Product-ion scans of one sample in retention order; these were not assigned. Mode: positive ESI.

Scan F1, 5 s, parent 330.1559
m/z & intensité \\
111.073 & 56 \\
138.127 & 35 \\
155.194 & 27 \\
157.079 & 45 \\
167.118 & 29 \\
169.125 & 153 \\
179.054 & 42 \\
180.178 & 39 \\
184.234 & 67 \\
185.979 & 278 \\
188.111 & 44 \\
198.192 & 43 \\
199.048 & 29 \\
207.145 & 147 \\
223.117 & 36 \\
224.164 & 53 \\
230.190 & 41 \\
245.094 & 36 \\
249.062 & 35 \\
253.192 & 144 \\
255.272 & 35 \\
256.207 & 131 \\
258.025 & 35 \\
267.176 & 82 \\
270.190 & 111 \\
271.021 & 91 \\
272.162 & 99 \\
286.078 & 112 \\
287.264 & 27 \\
289.347 & 27 \\
294.200 & 35 \\
295.092 & 253 \\
298.117 & 27 \\
302.103 & 31 \\
312.299 & 310 \\
313.185 & 999 \\

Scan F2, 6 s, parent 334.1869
m/z & intensité \\
97.028 & 397 \\
99.122 & 194 \\
101.120 & 311 \\
109.046 & 275 \\
111.132 & 116 \\
113.032 & 248 \\
115.119 & 202 \\
123.022 & 134 \\
125.075 & 99 \\
127.128 & 61 \\
129.103 & 53 \\
141.149 & 128 \\
149.063 & 345 \\
153.177 & 53 \\
155.191 & 69 \\
157.131 & 167 \\
167.167 & 109 \\
169.158 & 306 \\
171.172 & 347 \\
183.170 & 60 \\
187.138 & 74 \\
204.097 & 51 \\
225.144 & 52 \\
229.134 & 55 \\
241.214 & 51 \\
247.211 & 65 \\
256.858 & 112 \\
267.217 & 80 \\
271.041 & 135 \\
274.156 & 72 \\
285.070 & 54 \\
289.160 & 57 \\
291.119 & 85 \\
299.201 & 228 \\
316.113 & 321 \\
317.181 & 999 \\

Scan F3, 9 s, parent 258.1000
m/z & intensité \\
97.073 & 22 \\
140.121 & 15 \\
153.886 & 11 \\
168.120 & 11 \\
171.052 & 16 \\
190.022 & 15 \\
195.098 & 21 \\
196.150 & 17 \\
200.225 & 15 \\
212.162 & 35 \\
213.085 & 55 \\
215.125 & 27 \\
217.037 & 31 \\
223.134 & 99 \\
225.183 & 34 \\
240.238 & 224 \\
241.171 & 999 \\

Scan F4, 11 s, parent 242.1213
m/z & intensité \\
111.096 & 56 \\
112.058 & 15 \\
119.080 & 28 \\
140.014 & 78 \\
165.132 & 78 \\
168.030 & 28 \\
172.210 & 135 \\
179.936 & 49 \\
182.080 & 133 \\
183.116 & 205 \\
184.147 & 144 \\
186.181 & 109 \\
188.171 & 41 \\
195.117 & 23 \\
196.151 & 374 \\
197.980 & 134 \\
206.184 & 71 \\
207.131 & 157 \\
210.141 & 84 \\
216.129 & 67 \\
224.238 & 999 \\
225.147 & 477 \\
232.848 & 44 \\

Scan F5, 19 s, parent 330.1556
m/z & intensité \\
123.152 & 23 \\
137.109 & 25 \\
145.190 & 95 \\
153.169 & 26 \\
169.095 & 132 \\
178.216 & 43 \\
183.132 & 24 \\
185.237 & 96 \\
186.092 & 174 \\
197.253 & 32 \\
198.070 & 68 \\
207.258 & 142 \\
225.167 & 25 \\
238.203 & 23 \\
244.976 & 81 \\
252.199 & 30 \\
253.133 & 125 \\
255.055 & 34 \\
258.045 & 40 \\
261.266 & 27 \\
267.164 & 106 \\
268.252 & 109 \\
270.114 & 86 \\
271.025 & 42 \\
272.220 & 98 \\
277.029 & 29 \\
281.186 & 33 \\
284.280 & 38 \\
285.280 & 85 \\
287.236 & 58 \\
294.024 & 40 \\
295.274 & 117 \\
302.197 & 28 \\
303.110 & 23 \\
312.238 & 268 \\
313.229 & 999 \\

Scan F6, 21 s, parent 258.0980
m/z & intensité \\
86.003 & 17 \\
110.060 & 13 \\
113.096 & 16 \\
119.071 & 11 \\
153.105 & 43 \\
155.192 & 10 \\
156.155 & 23 \\
157.198 & 12 \\
158.135 & 23 \\
169.101 & 15 \\
182.119 & 17 \\
184.132 & 11 \\
186.139 & 16 \\
194.076 & 31 \\
195.022 & 12 \\
198.003 & 86 \\
199.154 & 38 \\
199.961 & 26 \\
200.980 & 40 \\
212.251 & 24 \\
213.124 & 68 \\
216.164 & 30 \\
216.928 & 44 \\
223.188 & 119 \\
226.263 & 28 \\
230.199 & 30 \\
238.247 & 13 \\
240.253 & 187 \\
241.160 & 999 \\

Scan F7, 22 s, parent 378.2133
m/z & intensité \\
99.091 & 202 \\
111.097 & 328 \\
115.135 & 252 \\
123.114 & 220 \\
125.116 & 116 \\
127.089 & 108 \\
137.113 & 79 \\
139.117 & 97 \\
157.143 & 297 \\
169.200 & 97 \\
185.222 & 77 \\
217.175 & 79 \\
219.264 & 141 \\
231.166 & 103 \\
248.302 & 168 \\
275.054 & 90 \\
290.160 & 125 \\
293.096 & 134 \\
297.226 & 72 \\
301.257 & 74 \\
311.025 & 75 \\
315.166 & 154 \\
318.296 & 268 \\
320.119 & 102 \\
320.977 & 98 \\
327.237 & 84 \\
332.187 & 146 \\
334.171 & 228 \\
335.159 & 106 \\
336.286 & 82 \\
336.936 & 160 \\
343.197 & 351 \\
346.256 & 137 \\
354.995 & 104 \\
360.147 & 969 \\
361.201 & 999 \\

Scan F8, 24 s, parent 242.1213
m/z & intensité \\
82.985 & 32 \\
128.094 & 27 \\
138.045 & 59 \\
139.178 & 51 \\
143.053 & 43 \\
150.191 & 18 \\
156.177 & 43 \\
167.111 & 71 \\
170.167 & 109 \\
171.170 & 15 \\
180.038 & 24 \\
181.124 & 115 \\
182.064 & 378 \\
183.210 & 223 \\
195.121 & 81 \\
196.244 & 210 \\
197.098 & 61 \\
198.175 & 38 \\
199.069 & 84 \\
200.207 & 143 \\
206.169 & 96 \\
210.214 & 14 \\
214.186 & 200 \\
215.272 & 124 \\
219.110 & 42 \\
224.208 & 999 \\
225.199 & 267 \\
226.192 & 17 \\

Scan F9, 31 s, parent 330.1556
m/z & intensité \\
123.109 & 33 \\
127.160 & 20 \\
138.142 & 18 \\
169.119 & 46 \\
185.165 & 38 \\
186.047 & 92 \\
197.219 & 19 \\
198.210 & 17 \\
199.198 & 21 \\
207.190 & 107 \\
209.072 & 29 \\
211.197 & 20 \\
213.254 & 23 \\
215.133 & 58 \\
231.104 & 21 \\
238.277 & 18 \\
245.133 & 40 \\
253.031 & 134 \\
256.255 & 29 \\
258.212 & 54 \\
259.289 & 19 \\
267.145 & 71 \\
270.170 & 110 \\
271.069 & 70 \\
272.093 & 93 \\
272.954 & 40 \\
274.195 & 21 \\
284.156 & 80 \\
285.105 & 77 \\
286.256 & 34 \\
287.086 & 20 \\
288.949 & 17 \\
294.259 & 47 \\
295.171 & 97 \\
312.210 & 304 \\
313.169 & 999 \\

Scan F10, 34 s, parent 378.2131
m/z & intensité \\
97.130 & 216 \\
99.129 & 325 \\
111.132 & 313 \\
113.110 & 239 \\
115.135 & 74 \\
123.090 & 166 \\
151.186 & 81 \\
157.091 & 320 \\
159.150 & 82 \\
197.109 & 97 \\
227.159 & 81 \\
241.095 & 78 \\
242.266 & 64 \\
246.227 & 102 \\
248.211 & 144 \\
257.257 & 64 \\
265.140 & 113 \\
274.181 & 118 \\
295.937 & 72 \\
297.229 & 121 \\
304.136 & 177 \\
315.151 & 63 \\
318.105 & 239 \\
319.350 & 73 \\
320.062 & 279 \\
321.277 & 74 \\
324.113 & 122 \\
329.145 & 64 \\
333.245 & 439 \\
337.234 & 91 \\
338.778 & 65 \\
342.358 & 202 \\
343.143 & 360 \\
355.206 & 74 \\
360.199 & 999 \\
361.177 & 668 \\

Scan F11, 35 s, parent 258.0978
m/z & intensité \\
113.061 & 46 \\
115.042 & 15 \\
128.100 & 18 \\
139.094 & 14 \\
143.136 & 36 \\
153.100 & 19 \\
171.096 & 14 \\
172.191 & 20 \\
173.126 & 11 \\
176.169 & 16 \\
183.180 & 11 \\
186.147 & 14 \\
198.018 & 32 \\
200.114 & 28 \\
200.764 & 13 \\
202.133 & 11 \\
213.187 & 86 \\
214.985 & 24 \\
215.928 & 17 \\
216.999 & 28 \\
222.145 & 13 \\
223.149 & 75 \\
230.989 & 11 \\
239.265 & 31 \\
240.227 & 185 \\
241.154 & 999 \\

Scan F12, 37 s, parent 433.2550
m/z & intensité \\
127.051 & 226 \\
141.114 & 217 \\
149.071 & 84 \\
209.127 & 80 \\
211.049 & 95 \\
275.195 & 166 \\
277.089 & 79 \\
289.034 & 284 \\
295.104 & 78 \\
307.206 & 86 \\
313.202 & 127 \\
320.985 & 559 \\
322.955 & 294 \\
342.845 & 72 \\
345.213 & 233 \\
347.299 & 109 \\
349.205 & 115 \\
356.322 & 95 \\
357.157 & 76 \\
359.257 & 169 \\
372.069 & 106 \\
373.128 & 364 \\
374.101 & 106 \\
375.116 & 251 \\
379.368 & 66 \\
388.947 & 448 \\
391.314 & 75 \\
391.991 & 87 \\
397.224 & 224 \\
398.331 & 153 \\
402.773 & 126 \\
405.287 & 91 \\
414.708 & 164 \\
415.382 & 999 \\
416.318 & 632 \\
425.440 & 67 \\

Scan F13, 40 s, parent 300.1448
m/z & intensité \\
106.097 & 7 \\
109.129 & 7 \\
124.053 & 8 \\
168.158 & 15 \\
182.049 & 6 \\
200.118 & 6 \\
212.272 & 12 \\
214.200 & 7 \\
223.185 & 7 \\
237.123 & 6 \\
240.177 & 12 \\
241.112 & 8 \\
242.088 & 5 \\
243.278 & 8 \\
254.310 & 13 \\
255.220 & 20 \\
256.166 & 7 \\
263.859 & 12 \\
265.232 & 16 \\
282.136 & 114 \\
283.152 & 257 \\
300.146 & 999 \\

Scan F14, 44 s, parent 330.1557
m/z & intensité \\
113.115 & 7 \\
123.145 & 14 \\
138.112 & 7 \\
145.188 & 6 \\
148.056 & 10 \\
166.178 & 9 \\
167.114 & 18 \\
169.146 & 14 \\
183.121 & 11 \\
186.088 & 50 \\
186.867 & 11 \\
194.989 & 16 \\
198.123 & 6 \\
207.170 & 64 \\
217.117 & 9 \\
223.253 & 7 \\
233.189 & 7 \\
242.117 & 7 \\
245.096 & 7 \\
248.119 & 11 \\
253.138 & 31 \\
255.136 & 19 \\
256.173 & 12 \\
256.879 & 6 \\
267.211 & 28 \\
268.955 & 21 \\
270.268 & 26 \\
271.109 & 29 \\
272.160 & 35 \\
284.064 & 8 \\
285.133 & 24 \\
294.211 & 13 \\
295.165 & 34 \\
312.142 & 93 \\
313.142 & 388 \\
330.158 & 999 \\

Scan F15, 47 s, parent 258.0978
m/z & intensité \\
100.129 & 16 \\
108.045 & 11 \\
153.126 & 12 \\
154.167 & 26 \\
156.155 & 17 \\
163.172 & 22 \\
170.102 & 16 \\
171.097 & 26 \\
173.110 & 16 \\
175.164 & 13 \\
176.918 & 10 \\
179.959 & 12 \\
183.138 & 33 \\
187.205 & 16 \\
191.243 & 18 \\
196.042 & 12 \\
198.111 & 52 \\
199.076 & 103 \\
201.170 & 41 \\
213.187 & 104 \\
214.163 & 45 \\
215.088 & 14 \\
217.108 & 23 \\
222.214 & 27 \\
223.152 & 141 \\
230.140 & 34 \\
234.921 & 13 \\
240.256 & 341 \\
241.231 & 999 \\

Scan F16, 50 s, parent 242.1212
m/z & intensité \\
80.907 & 50 \\
110.123 & 22 \\
111.017 & 16 \\
123.162 & 58 \\
132.072 & 31 \\
135.105 & 39 \\
142.032 & 20 \\
149.126 & 28 \\
154.154 & 44 \\
157.021 & 107 \\
170.092 & 89 \\
178.198 & 43 \\
180.130 & 23 \\
182.051 & 385 \\
184.920 & 68 \\
191.241 & 20 \\
192.180 & 14 \\
196.175 & 234 \\
197.065 & 42 \\
197.973 & 240 \\
199.032 & 41 \\
199.968 & 35 \\
201.003 & 39 \\
206.209 & 40 \\
207.101 & 103 \\
212.036 & 55 \\
214.178 & 103 \\
219.167 & 26 \\
224.158 & 999 \\
225.199 & 390 \\

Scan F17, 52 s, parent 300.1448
m/z & intensité \\
156.201 & 37 \\
167.162 & 26 \\
168.058 & 74 \\
201.097 & 27 \\
212.044 & 33 \\
221.242 & 30 \\
223.197 & 68 \\
226.168 & 22 \\
227.054 & 21 \\
234.194 & 22 \\
237.187 & 22 \\
241.019 & 35 \\
242.155 & 81 \\
254.219 & 64 \\
255.218 & 73 \\
263.939 & 39 \\
265.092 & 74 \\
271.078 & 25 \\
273.218 & 24 \\
282.124 & 488 \\
283.104 & 999 \\
291.151 & 30 \\

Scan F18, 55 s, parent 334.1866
m/z & intensité \\
79.062 & 47 \\
97.122 & 263 \\
99.048 & 258 \\
101.125 & 425 \\
109.132 & 257 \\
111.102 & 198 \\
113.068 & 296 \\
123.107 & 66 \\
131.011 & 140 \\
139.159 & 54 \\
141.138 & 188 \\
149.040 & 314 \\
155.146 & 136 \\
157.080 & 223 \\
167.091 & 215 \\
169.066 & 253 \\
171.145 & 356 \\
173.134 & 57 \\
195.046 & 61 \\
204.069 & 97 \\
225.147 & 48 \\
257.216 & 254 \\
260.193 & 59 \\
267.323 & 69 \\
271.186 & 118 \\
274.130 & 168 \\
274.833 & 65 \\
277.071 & 68 \\
289.196 & 82 \\
291.013 & 78 \\
292.003 & 71 \\
293.032 & 61 \\
293.990 & 46 \\
299.140 & 229 \\
316.182 & 417 \\
317.105 & 999 \\

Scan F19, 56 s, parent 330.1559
m/z & intensité \\
169.170 & 59 \\
181.113 & 31 \\
182.085 & 32 \\
186.073 & 148 \\
188.185 & 27 \\
194.063 & 27 \\
201.149 & 30 \\
203.017 & 35 \\
207.186 & 121 \\
217.071 & 54 \\
229.036 & 32 \\
231.199 & 28 \\
240.146 & 38 \\
245.311 & 43 \\
248.259 & 28 \\
251.171 & 30 \\
252.178 & 58 \\
253.140 & 148 \\
255.208 & 41 \\
256.098 & 87 \\
258.189 & 30 \\
259.141 & 33 \\
267.171 & 113 \\
268.192 & 38 \\
269.277 & 33 \\
271.227 & 45 \\
272.107 & 109 \\
272.999 & 25 \\
285.176 & 49 \\
286.145 & 36 \\
287.155 & 31 \\
293.878 & 67 \\
295.194 & 158 \\
298.239 & 24 \\
312.286 & 323 \\
313.250 & 999 \\

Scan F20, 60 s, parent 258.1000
m/z & intensité \\
98.068 & 21 \\
105.029 & 11 \\
110.993 & 35 \\
129.012 & 11 \\
138.845 & 12 \\
161.124 & 23 \\
167.193 & 17 \\
180.219 & 15 \\
181.097 & 10 \\
185.165 & 10 \\
187.169 & 14 \\
190.121 & 18 \\
199.114 & 28 \\
200.137 & 72 \\
201.183 & 21 \\
212.137 & 41 \\
213.188 & 82 \\
214.193 & 12 \\
216.234 & 18 \\
216.957 & 54 \\
219.204 & 11 \\
223.197 & 130 \\
227.957 & 12 \\
229.263 & 23 \\
230.249 & 20 \\
240.230 & 244 \\
241.104 & 999 \\
245.250 & 11 \\

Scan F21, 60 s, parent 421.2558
m/z & intensité \\
91.898 & 610 \\
143.137 & 670 \\
164.921 & 937 \\
217.881 & 795 \\
226.243 & 714 \\
264.935 & 652 \\
306.886 & 720 \\
322.820 & 935 \\
333.205 & 779 \\
333.240 & 999 \\
371.339 & 746 \\

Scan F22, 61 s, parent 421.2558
m/z & intensité \\
121.076 & 50 \\
205.160 & 56 \\
209.058 & 40 \\
219.126 & 60 \\
221.130 & 42 \\
231.046 & 46 \\
267.164 & 85 \\
275.042 & 54 \\
279.282 & 68 \\
293.239 & 45 \\
299.206 & 48 \\
305.359 & 50 \\
309.095 & 55 \\
315.143 & 53 \\
319.265 & 40 \\
321.139 & 97 \\
333.234 & 100 \\
337.007 & 51 \\
339.135 & 42 \\
342.411 & 40 \\
343.770 & 48 \\
347.366 & 50 \\
349.126 & 41 \\
359.411 & 64 \\
361.025 & 362 \\
361.888 & 72 \\
363.082 & 190 \\
364.041 & 49 \\
375.333 & 74 \\
378.156 & 137 \\
385.210 & 140 \\
391.225 & 50 \\
393.332 & 52 \\
403.260 & 999 \\
404.233 & 228 \\
412.285 & 44 \\

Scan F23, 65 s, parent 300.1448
m/z & intensité \\
109.148 & 23 \\
149.056 & 23 \\
209.910 & 63 \\
212.197 & 47 \\
215.193 & 26 \\
222.214 & 25 \\
224.958 & 35 \\
226.232 & 20 \\
229.276 & 47 \\
237.201 & 38 \\
238.264 & 48 \\
240.138 & 69 \\
241.202 & 69 \\
247.242 & 21 \\
254.105 & 66 \\
256.067 & 54 \\
257.008 & 42 \\
265.129 & 30 \\
269.987 & 51 \\
282.211 & 440 \\
283.166 & 999 \\
283.908 & 31 \\

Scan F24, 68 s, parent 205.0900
m/z & intensité \\
98.133 & 40 \\
99.091 & 84 \\
109.096 & 113 \\
119.151 & 66 \\
121.092 & 52 \\
123.007 & 282 \\
131.118 & 30 \\
135.115 & 326 \\
137.177 & 95 \\
144.983 & 268 \\
147.010 & 273 \\
149.141 & 999 \\
159.125 & 256 \\
161.199 & 249 \\
164.017 & 32 \\
176.041 & 74 \\
177.144 & 254 \\
187.209 & 928 \\

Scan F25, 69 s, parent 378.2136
m/z & intensité \\
97.065 & 999 \\
99.044 & 803 \\
101.059 & 522 \\
141.091 & 614 \\
154.163 & 512 \\
302.084 & 461 \\
308.771 & 428 \\
316.209 & 425 \\
318.912 & 423 \\
328.734 & 573 \\
336.726 & 396 \\
344.943 & 463 \\
354.923 & 791 \\

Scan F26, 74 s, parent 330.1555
m/z & intensité \\
125.149 & 20 \\
138.130 & 22 \\
146.147 & 20 \\
155.158 & 19 \\
166.147 & 17 \\
183.196 & 33 \\
186.154 & 60 \\
187.109 & 37 \\
198.155 & 23 \\
199.051 & 18 \\
207.154 & 68 \\
211.029 & 24 \\
213.078 & 32 \\
215.975 & 21 \\
219.170 & 23 \\
225.172 & 28 \\
230.077 & 19 \\
238.272 & 25 \\
244.739 & 52 \\
248.991 & 47 \\
251.078 & 47 \\
252.972 & 101 \\
255.237 & 21 \\
256.315 & 20 \\
258.142 & 49 \\
267.202 & 39 \\
270.157 & 155 \\
271.273 & 49 \\
272.168 & 80 \\
284.304 & 45 \\
285.268 & 55 \\
288.024 & 53 \\
295.201 & 104 \\
302.741 & 26 \\
312.213 & 246 \\
313.199 & 999 \\

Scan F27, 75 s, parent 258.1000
m/z & intensité \\
111.151 & 26 \\
114.136 & 11 \\
127.089 & 23 \\
139.081 & 15 \\
165.162 & 12 \\
183.094 & 41 \\
198.024 & 68 \\
200.099 & 25 \\
202.216 & 14 \\
209.266 & 11 \\
213.122 & 41 \\
216.065 & 32 \\
217.115 & 28 \\
223.206 & 96 \\
230.225 & 29 \\
240.172 & 261 \\
241.135 & 999 \\
242.119 & 16 \\

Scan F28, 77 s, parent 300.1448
m/z & intensité \\
99.096 & 17 \\
138.815 & 17 \\
151.188 & 37 \\
152.082 & 16 \\
158.151 & 25 \\
164.911 & 17 \\
168.184 & 18 \\
178.091 & 18 \\
211.266 & 26 \\
215.092 & 26 \\
219.027 & 21 \\
223.193 & 51 \\
225.126 & 20 \\
237.244 & 29 \\
239.198 & 21 \\
240.087 & 24 \\
241.110 & 62 \\
242.185 & 66 \\
243.092 & 23 \\
254.202 & 58 \\
254.992 & 39 \\
258.231 & 21 \\
259.119 & 17 \\
263.848 & 24 \\
265.178 & 33 \\
275.763 & 37 \\
282.115 & 411 \\
283.163 & 999 \\
284.272 & 26 \\

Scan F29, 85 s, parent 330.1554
m/z & intensité \\
137.060 & 23 \\
145.149 & 47 \\
152.124 & 23 \\
165.205 & 32 \\
169.175 & 116 \\
177.087 & 26 \\
182.221 & 53 \\
186.075 & 147 \\
198.067 & 25 \\
207.242 & 101 \\
210.926 & 39 \\
215.202 & 42 \\
227.010 & 33 \\
249.198 & 30 \\
253.200 & 103 \\
256.142 & 62 \\
256.807 & 31 \\
258.064 & 31 \\
267.129 & 137 \\
267.812 & 26 \\
269.117 & 35 \\
270.071 & 142 \\
271.178 & 69 \\
272.257 & 110 \\
273.303 & 28 \\
279.109 & 23 \\
285.134 & 56 \\
286.839 & 52 \\
288.740 & 49 \\
295.050 & 187 \\
299.098 & 41 \\
302.135 & 28 \\
312.289 & 228 \\
313.107 & 999 \\
313.854 & 23 \\
321.026 & 56 \\

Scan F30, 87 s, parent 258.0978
m/z & intensité \\
85.017 & 11 \\
106.007 & 11 \\
144.123 & 14 \\
162.126 & 13 \\
170.163 & 32 \\
173.035 & 10 \\
180.885 & 12 \\
183.181 & 14 \\
198.146 & 23 \\
200.067 & 21 \\
212.170 & 14 \\
213.196 & 68 \\
216.062 & 10 \\
222.185 & 46 \\
223.231 & 76 \\
240.152 & 143 \\
241.134 & 999 \\
242.831 & 24 \\
248.803 & 34 \\

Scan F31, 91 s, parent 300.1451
m/z & intensité \\
137.148 & 24 \\
156.043 & 21 \\
168.173 & 46 \\
193.052 & 36 \\
194.165 & 18 \\
198.096 & 17 \\
211.099 & 24 \\
212.099 & 37 \\
214.903 & 36 \\
223.127 & 19 \\
232.800 & 26 \\
240.081 & 36 \\
240.925 & 75 \\
242.186 & 23 \\
254.299 & 64 \\
256.187 & 25 \\
258.309 & 33 \\
259.184 & 38 \\
263.119 & 27 \\
265.083 & 60 \\
268.257 & 21 \\
272.265 & 23 \\
282.076 & 411 \\
283.150 & 999 \\
283.903 & 20 \\

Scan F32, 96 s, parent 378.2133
m/z & intensité \\
85.120 & 128 \\
97.105 & 180 \\
99.045 & 438 \\
113.093 & 226 \\
115.078 & 277 \\
123.131 & 195 \\
139.074 & 151 \\
141.099 & 125 \\
155.105 & 93 \\
157.146 & 187 \\
165.082 & 106 \\
171.017 & 99 \\
183.205 & 114 \\
248.301 & 137 \\
249.100 & 108 \\
285.251 & 142 \\
293.084 & 276 \\
297.084 & 135 \\
299.174 & 92 \\
306.194 & 91 \\
314.788 & 94 \\
315.895 & 115 \\
317.996 & 234 \\
319.139 & 150 \\
320.067 & 123 \\
320.923 & 90 \\
332.375 & 104 \\
334.013 & 193 \\
337.090 & 292 \\
342.105 & 238 \\
343.191 & 380 \\
355.096 & 121 \\
359.101 & 136 \\
360.180 & 900 \\
361.158 & 686 \\
378.209 & 999 \\

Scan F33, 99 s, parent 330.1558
m/z & intensité \\
107.117 & 13 \\
145.152 & 14 \\
169.033 & 23 \\
185.127 & 14 \\
186.030 & 99 \\
197.185 & 41 \\
203.152 & 10 \\
204.987 & 13 \\
207.100 & 55 \\
209.250 & 15 \\
229.987 & 12 \\
237.151 & 12 \\
240.188 & 15 \\
242.120 & 14 \\
245.026 & 22 \\
246.095 & 13 \\
248.992 & 11 \\
251.124 & 16 \\
253.178 & 76 \\
258.166 & 10 \\
267.151 & 24 \\
270.097 & 25 \\
271.127 & 45 \\
272.134 & 22 \\
284.118 & 19 \\
285.230 & 22 \\
288.232 & 12 \\
289.092 & 13 \\
294.292 & 14 \\
295.151 & 49 \\
302.897 & 17 \\
311.287 & 54 \\
312.161 & 177 \\
313.084 & 407 \\
313.716 & 24 \\
330.159 & 999 \\

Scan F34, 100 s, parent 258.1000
m/z & intensité \\
150.133 & 14 \\
154.182 & 13 \\
170.153 & 52 \\
179.144 & 10 \\
195.252 & 14 \\
198.960 & 19 \\
200.033 & 29 \\
205.101 & 17 \\
211.176 & 20 \\
213.257 & 26 \\
215.199 & 25 \\
216.073 & 19 \\
217.014 & 65 \\
222.216 & 11 \\
223.103 & 91 \\
229.211 & 14 \\
230.947 & 55 \\
239.043 & 21 \\
240.201 & 167 \\
241.182 & 999 \\
241.843 & 37 \\

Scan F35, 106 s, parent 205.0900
m/z & intensité \\
55.015 & 32 \\
105.075 & 15 \\
107.142 & 83 \\
109.137 & 38 \\
111.126 & 28 \\
121.014 & 99 \\
133.021 & 54 \\
145.119 & 54 \\
146.998 & 428 \\
149.085 & 999 \\
162.159 & 22 \\
163.196 & 450 \\
164.084 & 48 \\
164.837 & 76 \\
170.006 & 52 \\
177.102 & 680 \\
187.117 & 455 \\
188.025 & 137 \\
202.149 & 37 \\

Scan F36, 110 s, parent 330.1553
m/z & intensité \\
73.077 & 42 \\
139.093 & 27 \\
145.111 & 66 \\
169.162 & 95 \\
182.174 & 22 \\
183.969 & 27 \\
186.076 & 142 \\
191.087 & 28 \\
201.249 & 35 \\
207.111 & 89 \\
220.144 & 39 \\
231.184 & 41 \\
239.214 & 26 \\
244.051 & 35 \\
245.034 & 28 \\
247.989 & 29 \\
253.019 & 163 \\
254.073 & 40 \\
256.169 & 70 \\
258.225 & 61 \\
259.140 & 22 \\
267.323 & 92 \\
270.268 & 100 \\
271.142 & 108 \\
272.261 & 78 \\
284.196 & 86 \\
285.200 & 45 \\
287.115 & 26 \\
288.155 & 48 \\
288.987 & 31 \\
295.123 & 143 \\
299.067 & 28 \\
299.792 & 31 \\
303.011 & 34 \\
312.142 & 310 \\
313.131 & 999 \\

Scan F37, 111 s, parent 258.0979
m/z & intensité \\
105.103 & 14 \\
112.117 & 11 \\
125.987 & 18 \\
147.194 & 18 \\
170.100 & 18 \\
183.235 & 11 \\
199.099 & 34 \\
200.005 & 64 \\
201.094 & 33 \\
202.194 & 14 \\
204.212 & 18 \\
212.143 & 52 \\
213.156 & 102 \\
213.907 & 31 \\
216.158 & 54 \\
216.991 & 51 \\
223.154 & 93 \\
224.022 & 14 \\
233.105 & 11 \\
240.157 & 171 \\
241.230 & 999 \\

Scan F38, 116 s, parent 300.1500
m/z & intensité \\
97.107 & 10 \\
99.040 & 7 \\
150.946 & 9 \\
167.205 & 11 \\
167.969 & 14 \\
179.168 & 7 \\
192.830 & 7 \\
195.095 & 8 \\
211.174 & 8 \\
222.198 & 7 \\
225.043 & 17 \\
230.058 & 5 \\
240.076 & 29 \\
241.036 & 33 \\
242.226 & 18 \\
255.246 & 6 \\
257.035 & 6 \\
258.141 & 8 \\
264.046 & 5 \\
265.108 & 12 \\
270.030 & 6 \\
272.286 & 8 \\
282.099 & 106 \\
283.082 & 300 \\
300.149 & 999 \\

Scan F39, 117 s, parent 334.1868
m/z & intensité \\
95.123 & 93 \\
97.085 & 324 \\
99.004 & 228 \\
101.047 & 379 \\
110.985 & 239 \\
113.112 & 294 \\
115.076 & 250 \\
123.146 & 154 \\
125.165 & 59 \\
131.072 & 57 \\
141.053 & 102 \\
143.174 & 74 \\
149.110 & 150 \\
153.057 & 51 \\
155.127 & 102 \\
157.122 & 142 \\
167.069 & 214 \\
169.079 & 249 \\
171.115 & 342 \\
173.147 & 88 \\
183.004 & 57 \\
204.101 & 118 \\
228.957 & 45 \\
241.222 & 76 \\
249.093 & 53 \\
257.319 & 142 \\
267.150 & 111 \\
271.196 & 120 \\
274.179 & 101 \\
275.075 & 55 \\
283.076 & 46 \\
293.059 & 43 \\
298.286 & 44 \\
299.135 & 237 \\
316.221 & 250 \\
317.113 & 999 \\

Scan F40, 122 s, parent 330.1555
m/z & intensité \\
138.150 & 14 \\
145.169 & 22 \\
168.091 & 12 \\
169.051 & 18 \\
183.141 & 8 \\
185.227 & 8 \\
186.146 & 57 \\
187.149 & 9 \\
203.208 & 9 \\
207.162 & 57 \\
245.061 & 29 \\
253.077 & 61 \\
255.298 & 22 \\
256.319 & 22 \\
258.213 & 15 \\
265.028 & 9 \\
266.294 & 18 \\
267.016 & 13 \\
268.196 & 21 \\
270.266 & 57 \\
271.115 & 37 \\
272.117 & 53 \\
273.063 & 10 \\
285.057 & 28 \\
286.276 & 13 \\
287.307 & 20 \\
288.140 & 11 \\
289.048 & 10 \\
295.234 & 66 \\
310.110 & 13 \\
311.241 & 34 \\
312.224 & 137 \\
313.178 & 409 \\
313.868 & 30 \\
321.180 & 15 \\
330.160 & 999 \\

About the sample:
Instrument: LTQ Velos ETD
Run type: pooled QC
Method: lipidomics LC-MS/MS positive mode
Study: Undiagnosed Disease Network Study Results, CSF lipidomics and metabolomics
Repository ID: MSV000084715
